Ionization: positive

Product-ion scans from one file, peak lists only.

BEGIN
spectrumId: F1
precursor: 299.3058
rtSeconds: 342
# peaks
299.306;100
END

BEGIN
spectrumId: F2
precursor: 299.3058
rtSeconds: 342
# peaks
282.279;100
299.306;16
END

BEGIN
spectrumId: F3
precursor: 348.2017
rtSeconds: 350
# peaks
348.202;100
END

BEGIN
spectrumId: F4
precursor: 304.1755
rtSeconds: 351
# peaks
304.176;100
END

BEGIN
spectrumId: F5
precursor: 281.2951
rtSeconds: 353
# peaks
281.295;100
END

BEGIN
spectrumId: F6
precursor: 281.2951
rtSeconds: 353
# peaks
96.835;1
281.295;100
END

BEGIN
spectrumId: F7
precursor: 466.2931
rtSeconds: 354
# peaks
466.293;100
END

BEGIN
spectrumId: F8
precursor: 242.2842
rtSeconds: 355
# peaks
242.284;100
END

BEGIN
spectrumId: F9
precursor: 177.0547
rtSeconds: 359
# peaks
177.055;100
END

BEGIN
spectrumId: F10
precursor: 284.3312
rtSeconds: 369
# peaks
284.331;100
END

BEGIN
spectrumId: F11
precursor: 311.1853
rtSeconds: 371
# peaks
311.185;100
END

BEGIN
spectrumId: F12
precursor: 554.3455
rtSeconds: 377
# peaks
554.346;100
END

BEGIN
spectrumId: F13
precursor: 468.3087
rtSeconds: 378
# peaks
468.309;100
END

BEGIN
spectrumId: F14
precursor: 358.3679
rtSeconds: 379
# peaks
358.368;100
END

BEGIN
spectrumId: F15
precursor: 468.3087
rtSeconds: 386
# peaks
468.309;100
END

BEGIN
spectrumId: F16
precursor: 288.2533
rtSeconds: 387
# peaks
288.253;100
END

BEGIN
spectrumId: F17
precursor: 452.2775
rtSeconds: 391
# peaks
452.278;100
END

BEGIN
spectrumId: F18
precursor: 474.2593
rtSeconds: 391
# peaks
474.259;100
END

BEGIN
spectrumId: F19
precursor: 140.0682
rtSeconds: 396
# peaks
55.085;4
74.097;100
81.045;5
98.881;4
112.048;4
116.972;18
130.945;4
140.068;88
END

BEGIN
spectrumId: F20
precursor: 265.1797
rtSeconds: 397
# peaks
265.180;100
END

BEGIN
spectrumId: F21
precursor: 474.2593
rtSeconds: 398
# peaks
474.259;100
END

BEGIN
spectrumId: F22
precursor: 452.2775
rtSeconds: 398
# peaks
452.278;100
END

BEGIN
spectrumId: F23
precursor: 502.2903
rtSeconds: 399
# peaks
502.290;100
END

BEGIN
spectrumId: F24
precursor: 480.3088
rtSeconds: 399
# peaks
480.309;100
END

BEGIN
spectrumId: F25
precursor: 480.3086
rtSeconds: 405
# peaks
480.309;100
END

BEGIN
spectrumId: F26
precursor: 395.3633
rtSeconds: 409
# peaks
395.363;100
END

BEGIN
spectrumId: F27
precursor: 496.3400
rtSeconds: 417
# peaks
496.340;100
END

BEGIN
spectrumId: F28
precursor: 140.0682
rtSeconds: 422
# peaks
74.097;100
116.972;10
140.068;98
END

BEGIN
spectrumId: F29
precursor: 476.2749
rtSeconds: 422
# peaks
476.275;100
END

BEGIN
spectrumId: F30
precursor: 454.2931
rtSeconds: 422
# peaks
454.293;100
END

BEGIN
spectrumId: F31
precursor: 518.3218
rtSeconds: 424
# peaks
518.322;100
END

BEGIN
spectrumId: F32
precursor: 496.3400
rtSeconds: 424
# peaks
496.340;100
END

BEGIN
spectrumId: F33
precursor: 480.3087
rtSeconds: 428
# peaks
480.309;100
END

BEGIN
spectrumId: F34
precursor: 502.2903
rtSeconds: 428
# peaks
502.290;100
END

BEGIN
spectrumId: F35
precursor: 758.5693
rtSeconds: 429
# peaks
758.569;100
END

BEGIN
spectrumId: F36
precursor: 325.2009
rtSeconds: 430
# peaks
325.201;100
END

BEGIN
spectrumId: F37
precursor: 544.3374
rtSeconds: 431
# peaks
544.337;100
END

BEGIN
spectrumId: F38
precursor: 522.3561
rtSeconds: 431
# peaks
522.356;100
END

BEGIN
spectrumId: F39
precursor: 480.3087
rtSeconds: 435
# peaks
480.309;100
END

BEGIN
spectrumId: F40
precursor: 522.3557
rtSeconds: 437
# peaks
522.356;100
END

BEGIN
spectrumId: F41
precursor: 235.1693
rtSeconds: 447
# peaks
235.169;100
END

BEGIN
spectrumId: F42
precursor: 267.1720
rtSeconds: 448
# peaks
267.172;100
END

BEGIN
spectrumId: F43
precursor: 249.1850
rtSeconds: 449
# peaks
249.185;100
END

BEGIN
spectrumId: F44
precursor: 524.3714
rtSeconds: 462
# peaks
524.371;100
END

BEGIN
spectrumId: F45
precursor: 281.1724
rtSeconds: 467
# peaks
281.172;100
END

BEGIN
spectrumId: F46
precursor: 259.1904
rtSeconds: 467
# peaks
259.190;100
END

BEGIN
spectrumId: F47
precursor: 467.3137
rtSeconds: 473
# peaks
467.314;100
END

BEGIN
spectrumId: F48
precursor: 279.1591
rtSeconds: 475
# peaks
279.159;100
END

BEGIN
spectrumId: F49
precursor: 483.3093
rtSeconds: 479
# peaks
483.310;100
END

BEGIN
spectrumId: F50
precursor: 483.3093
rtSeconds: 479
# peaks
163.072;17
200.064;6
222.061;6
336.154;6
358.715;5
423.249;8
483.309;100
END

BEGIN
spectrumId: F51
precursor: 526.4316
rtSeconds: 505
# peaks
526.432;100
END

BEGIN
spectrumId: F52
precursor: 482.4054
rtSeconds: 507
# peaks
482.406;100
END

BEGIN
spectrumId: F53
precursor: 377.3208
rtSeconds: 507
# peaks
377.320;100
END

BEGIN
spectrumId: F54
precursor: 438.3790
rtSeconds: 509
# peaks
438.379;100
END

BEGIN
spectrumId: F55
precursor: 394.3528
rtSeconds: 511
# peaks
394.353;100
END

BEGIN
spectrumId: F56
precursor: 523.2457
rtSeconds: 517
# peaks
523.246;100
END

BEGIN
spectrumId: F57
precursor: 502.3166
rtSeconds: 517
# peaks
502.317;100
END

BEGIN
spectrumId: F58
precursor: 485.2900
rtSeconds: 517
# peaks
485.290;100
END

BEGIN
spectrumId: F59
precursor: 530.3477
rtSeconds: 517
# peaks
530.348;100
END

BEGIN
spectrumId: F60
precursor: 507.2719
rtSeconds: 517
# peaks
507.272;100
END
